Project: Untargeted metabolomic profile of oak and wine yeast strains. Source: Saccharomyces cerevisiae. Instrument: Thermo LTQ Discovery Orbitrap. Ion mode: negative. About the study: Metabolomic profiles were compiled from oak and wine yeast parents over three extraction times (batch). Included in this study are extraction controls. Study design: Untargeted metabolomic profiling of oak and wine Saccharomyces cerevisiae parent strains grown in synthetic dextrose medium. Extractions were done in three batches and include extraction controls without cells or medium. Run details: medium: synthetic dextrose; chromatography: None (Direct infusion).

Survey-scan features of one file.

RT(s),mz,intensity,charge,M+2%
16,163.977,9.8e4,-,-
16,163.940,8.9e4,-,-
16,163.993,4.8e4,-,-
16,244.893,4.5e4,-,-
16,571.073,3.0e4,-,-
16,217.012,9.6e4,-,-
16,656.376,7.9e4,-,-
16,72.884,7.0e4,-,-
16,131.035,5.3e4,-,-
16,368.813,4.8e4,-,-
16,334.925,3.6e4,-,-
17,179.056,4.9e5,-,-
17,655.894,2.8e5,-,-
17,656.081,2.6e5,-,-
17,656.309,1.2e5,-,-
17,143.035,1.0e5,-,-
17,156.991,9.9e4,-,-
17,168.991,9.1e4,-,-
17,164.028,8.3e4,-,-
17,352.935,7.6e4,-,-
17,656.391,7.3e4,-,-
17,72.894,7.0e4,-,-
17,164.040,6.7e4,-,-
17,397.075,6.4e4,-,-
17,184.002,6.3e4,-,-
17,232.902,5.7e4,-,-
17,261.002,4.6e4,-,-
17,254.968,3.5e4,-,-
17,307.085,3.4e4,-,-
17,337.205,3.2e4,-,-
17,321.230,3.0e4,-,-
17,164.067,2.8e4,-,-
17,194.947,9.1e4,-,-
17,163.907,8.8e4,-,-
17,158.970,7.6e4,-,-
17,655.190,7.4e4,-,-
17,72.843,6.4e4,-,-
17,72.834,4.8e4,-,-
17,270.849,4.7e4,-,-
18,367.105,2.3e5,-,-
18,655.120,7.7e4,-,-
18,163.885,7.3e4,-,-
18,72.850,6.3e4,-,-
18,170.970,3.3e4,-,-
18,169.027,2.9e4,-,-
18,75.009,2.6e4,-,-
18,163.936,1.1e5,-,-
18,72.860,9.2e4,-,-
18,164.017,8.1e4,-,-
18,164.012,8.0e4,-,-
18,308.804,3.4e4,-,-
19,163.862,9.3e4,-,-
19,163.866,8.9e4,-,-
19,116.960,8.2e4,-,-
19,163.910,8.0e4,-,-
19,366.109,5.3e4,-,-
19,232.929,3.6e4,-,-
19,163.989,1.0e5,-,-
19,72.901,7.3e4,-,-
19,134.926,2.7e4,-,-
20,655.444,2.0e5,-,-
20,163.903,1.2e5,-,-
20,72.842,7.2e4,-,-
20,83.014,4.3e4,-,-
20,234.872,3.8e4,-,-
20,72.817,3.4e4,-,-
20,655.848,3.5e5,-,-
20,72.870,6.4e4,-,-
20,72.899,3.9e4,-,-
21,72.861,6.6e4,-,-
21,195.610,4.0e4,-,-
21,157.064,2.0e5,-,-
21,159.007,1.8e5,-,-
21,115.017,1.6e5,-,-
21,198.905,1.6e5,-,-
21,656.367,9.7e4,-,-
21,163.952,9.5e4,-,-
21,336.817,8.3e4,-,-
21,272.828,8.2e4,-,-
21,272.838,7.6e4,-,-
21,190.882,6.2e4,-,-
21,196.962,6.1e4,-,-
21,72.907,5.2e4,-,-
21,164.054,4.7e4,-,-
21,97.030,2.5e4,-,-
22,238.859,7.5e4,-,-
22,72.845,6.5e4,-,-
22,163.880,6.3e4,-,-
22,154.916,5.3e4,-,-
22,308.198,2.7e4,-,-
22,321.210,2.7e4,-,-
22,655.526,3.5e5,3,-
22,655.253,1.7e5,-,-
22,163.888,8.4e4,-,-
22,72.847,6.8e4,-,-
22,655.003,6.2e4,-,-
23,655.612,3.5e5,-,-
23,163.912,9.6e4,-,-
23,163.942,9.3e4,-,-
23,163.931,9.2e4,-,-
23,72.871,8.4e4,-,-
23,655.667,5.4e5,2,-
23,72.856,7.4e4,-,-
23,163.922,7.0e4,-,-
23,655.072,6.4e4,-,-
23,326.570,5.6e4,-,-
24,656.076,4.0e5,-,-
24,656.295,3.5e5,-,-
24,236.861,3.1e5,-,-
24,656.008,1.7e5,-,-
24,656.333,1.4e5,-,-
24,220.887,1.2e5,-,-
24,164.036,8.6e4,-,-
24,164.070,8.3e4,-,-
24,160.950,7.5e4,-,-
24,72.905,6.2e4,-,-
24,143.108,5.6e4,-,-
24,164.008,5.4e4,-,-
24,72.924,4.9e4,-,-
24,73.030,4.2e4,-,-
24,163.899,8.7e4,-,-
24,180.989,5.1e4,-,-
24,141.090,4.8e4,-,-
24,320.843,3.0e4,-,-
25,655.561,3.4e5,-,-
25,679.582,5.4e4,-,-
25,655.470,3.1e5,3,-
25,655.270,1.9e5,-,-
25,163.848,1.0e5,-,-
25,163.876,8.5e4,-,-
25,72.842,5.8e4,-,-
25,72.822,5.1e4,-,-
25,81.650,2.5e4,-,-
26,326.609,1.8e5,-,-
26,93.035,2.1e4,-,-
26,655.677,3.9e5,-,-
26,163.980,8.6e4,-,-
26,163.895,8.2e4,-,-
26,656.414,4.2e4,-,-
27,655.907,3.9e5,-,-
27,656.036,3.3e5,-,-
27,326.584,1.4e5,-,-
27,163.965,1.3e5,-,-
27,655.596,3.7e5,-,-
27,655.841,3.4e5,-,-
27,163.959,1.1e5,-,-
27,163.918,8.6e4,-,-
27,163.905,6.9e4,-,-
27,72.854,6.2e4,-,-
27,182.932,4.7e4,-,-
27,326.593,2.2e5,-,-
27,163.888,1.0e5,-,-
27,163.880,6.5e4,-,-
27,72.836,6.4e4,-,-
27,163.835,4.4e4,-,-
27,83.014,2.6e4,-,-
28,163.988,9.7e4,-,-
28,655.586,3.9e5,-,-
28,655.492,2.9e5,-,-
28,655.145,9.4e4,-,-
28,163.871,8.1e4,-,-
28,72.825,5.8e4,-,-
28,195.608,5.2e4,-,-
29,655.943,4.1e5,-,-
29,326.603,2.1e5,-,-
29,164.011,8.3e4,-,-
29,72.898,6.8e4,-,-
29,163.995,8.1e4,-,-
29,72.892,7.3e4,-,-
30,655.528,3.6e5,-,-
30,655.699,3.3e5,-,-
30,655.790,3.1e5,-,-
30,72.845,5.2e4,-,-
30,655.284,5.1e4,-,-
30,163.901,5.1e4,-,-
30,655.739,1.8e5,-,-
30,72.863,1.0e5,-,-
30,163.942,9.8e4,-,-
30,163.951,8.2e4,-,-
30,163.955,8.1e4,-,-
31,326.623,9.5e4,-,-
31,164.018,9.4e4,-,-
31,164.030,8.8e4,-,-
31,72.903,6.1e4,-,-
31,72.900,4.9e4,-,-
31,163.913,4.5e4,-,-
31,73.030,4.3e4,-,-
31,326.560,4.2e4,-,-
31,656.037,3.6e5,-,-
31,655.995,3.2e5,-,-
31,326.607,1.2e5,-,-
31,72.908,6.0e4,-,-
31,72.902,5.7e4,-,-
32,164.046,1.0e5,-,-
32,164.056,9.8e4,-,-
32,72.911,7.8e4,-,-
32,72.906,6.9e4,-,-
32,164.062,6.3e4,-,-
32,72.917,3.4e4,-,-
32,72.940,3.2e4,-,-
